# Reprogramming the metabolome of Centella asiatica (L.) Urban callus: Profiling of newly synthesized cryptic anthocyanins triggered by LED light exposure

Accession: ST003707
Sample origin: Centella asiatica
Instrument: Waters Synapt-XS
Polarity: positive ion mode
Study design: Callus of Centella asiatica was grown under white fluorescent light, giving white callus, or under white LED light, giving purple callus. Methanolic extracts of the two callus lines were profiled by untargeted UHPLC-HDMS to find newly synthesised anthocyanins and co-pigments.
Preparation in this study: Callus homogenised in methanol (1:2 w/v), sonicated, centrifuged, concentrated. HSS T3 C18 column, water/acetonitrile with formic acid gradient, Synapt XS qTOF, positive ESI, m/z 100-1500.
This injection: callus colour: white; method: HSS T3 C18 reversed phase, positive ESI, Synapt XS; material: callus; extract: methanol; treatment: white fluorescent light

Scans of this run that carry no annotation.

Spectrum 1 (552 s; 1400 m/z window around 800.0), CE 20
m/z 163.051 : 100, 411.106 : 8, 411.133 : 14.

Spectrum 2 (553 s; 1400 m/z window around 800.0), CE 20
m/z 163.052 : 100, 389.170 : 7, 389.191 : 17, 411.105 : 10, 411.127 : 8.

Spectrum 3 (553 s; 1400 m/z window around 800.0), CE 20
m/z 163.052 : 100.

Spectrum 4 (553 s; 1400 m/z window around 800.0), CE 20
m/z 163.050 : 100, 287.080 : 19, 419.177 : 5, 419.208 : 28, 419.229 : 6.

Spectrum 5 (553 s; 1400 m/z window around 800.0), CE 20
m/z 163.052 : 100, 419.196 : 15.

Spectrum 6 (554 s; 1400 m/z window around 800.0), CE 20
m/z 163.050 : 100, 163.065 : 18, 287.075 : 15, 287.086 : 15, 419.169 : 9, 419.203 : 18.

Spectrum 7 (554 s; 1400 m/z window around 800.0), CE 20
m/z 163.052 : 100, 287.060 : 27, 287.078 : 25.

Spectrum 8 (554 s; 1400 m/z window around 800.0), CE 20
m/z 163.050 : 100, 287.045 : 11, 287.056 : 20, 287.072 : 27.

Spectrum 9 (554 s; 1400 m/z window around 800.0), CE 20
m/z 163.050 : 100, 287.052 : 5, 287.064 : 25, 287.075 : 12.

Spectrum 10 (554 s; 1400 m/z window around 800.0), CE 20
m/z 163.049 : 100, 287.050 : 32, 287.061 : 26, 287.081 : 29.

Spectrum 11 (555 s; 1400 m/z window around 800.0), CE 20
m/z 163.052 : 100.

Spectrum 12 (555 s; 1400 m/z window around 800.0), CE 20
m/z 163.052 : 100, 163.060 : 50.

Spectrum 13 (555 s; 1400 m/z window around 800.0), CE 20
m/z 135.128 : 62, 163.050 : 100.

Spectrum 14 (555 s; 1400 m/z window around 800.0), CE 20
m/z 163.050 : 100.

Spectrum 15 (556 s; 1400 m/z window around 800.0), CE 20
m/z 135.128 : 53, 163.054 : 100.

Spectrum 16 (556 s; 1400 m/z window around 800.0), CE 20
m/z 147.057 : 39, 163.052 : 100.

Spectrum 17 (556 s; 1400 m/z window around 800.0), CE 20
m/z 135.128 : 100, 147.054 : 69, 163.051 : 88.

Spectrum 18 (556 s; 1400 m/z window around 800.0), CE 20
m/z 135.125 : 88, 147.053 : 100, 163.053 : 100.

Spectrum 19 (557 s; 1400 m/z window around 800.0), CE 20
m/z 135.128 : 90, 163.051 : 100.

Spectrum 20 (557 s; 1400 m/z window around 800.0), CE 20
m/z 135.128 : 100, 163.050 : 100.

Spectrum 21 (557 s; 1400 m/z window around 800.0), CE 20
m/z 135.125 : 73, 163.045 : 74, 163.053 : 100.

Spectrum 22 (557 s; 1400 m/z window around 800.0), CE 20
m/z 163.048 : 100, 163.055 : 97, 163.065 : 26.

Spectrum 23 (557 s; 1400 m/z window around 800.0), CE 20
m/z 135.128 : 43, 163.052 : 100, 177.067 : 48, 317.067 : 23, 317.087 : 34, 317.110 : 14.

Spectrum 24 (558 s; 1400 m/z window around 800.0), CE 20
m/z 163.047 : 89, 163.057 : 54, 177.066 : 61, 317.049 : 30, 317.061 : 52, 317.083 : 100.

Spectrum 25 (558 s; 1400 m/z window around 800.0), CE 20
m/z 163.051 : 75, 177.069 : 28, 317.035 : 6, 317.083 : 100, 317.110 : 39, 318.065 : 14, 318.082 : 16, 318.099 : 14.

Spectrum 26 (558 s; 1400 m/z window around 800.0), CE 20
m/z 147.058 : 20, 163.050 : 28, 163.060 : 16, 177.062 : 17, 177.071 : 12, 317.061 : 57, 317.085 : 100, 317.137 : 5, 318.052 : 4, 318.085 : 14, 389.182 : 11, 389.202 : 3.

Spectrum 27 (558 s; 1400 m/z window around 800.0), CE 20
m/z 163.050 : 33, 317.069 : 87, 317.086 : 100, 318.046 : 2, 318.078 : 17, 319.081 : 4, 319.101 : 9, 389.160 : 3, 389.179 : 6.

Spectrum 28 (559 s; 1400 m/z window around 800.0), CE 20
m/z 163.052 : 24, 317.028 : 3, 317.079 : 100, 318.072 : 19, 318.094 : 10, 318.116 : 4, 319.074 : 6, 319.094 : 3, 565.158 : 8, 565.191 : 3, 565.207 : 5.

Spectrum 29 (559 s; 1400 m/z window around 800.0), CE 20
m/z 163.054 : 16, 231.065 : 7, 317.078 : 100, 317.137 : 3, 318.068 : 15, 318.091 : 23, 318.111 : 6, 318.123 : 3, 319.089 : 8, 319.100 : 3, 565.156 : 6, 565.169 : 5.

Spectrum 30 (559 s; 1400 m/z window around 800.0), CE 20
m/z 163.052 : 16, 317.079 : 100, 317.127 : 9, 318.057 : 10, 318.081 : 17, 318.102 : 14, 318.124 : 3, 319.078 : 6, 319.086 : 5, 319.105 : 3, 565.156 : 5, 565.170 : 5, 565.189 : 4, 565.204 : 4.
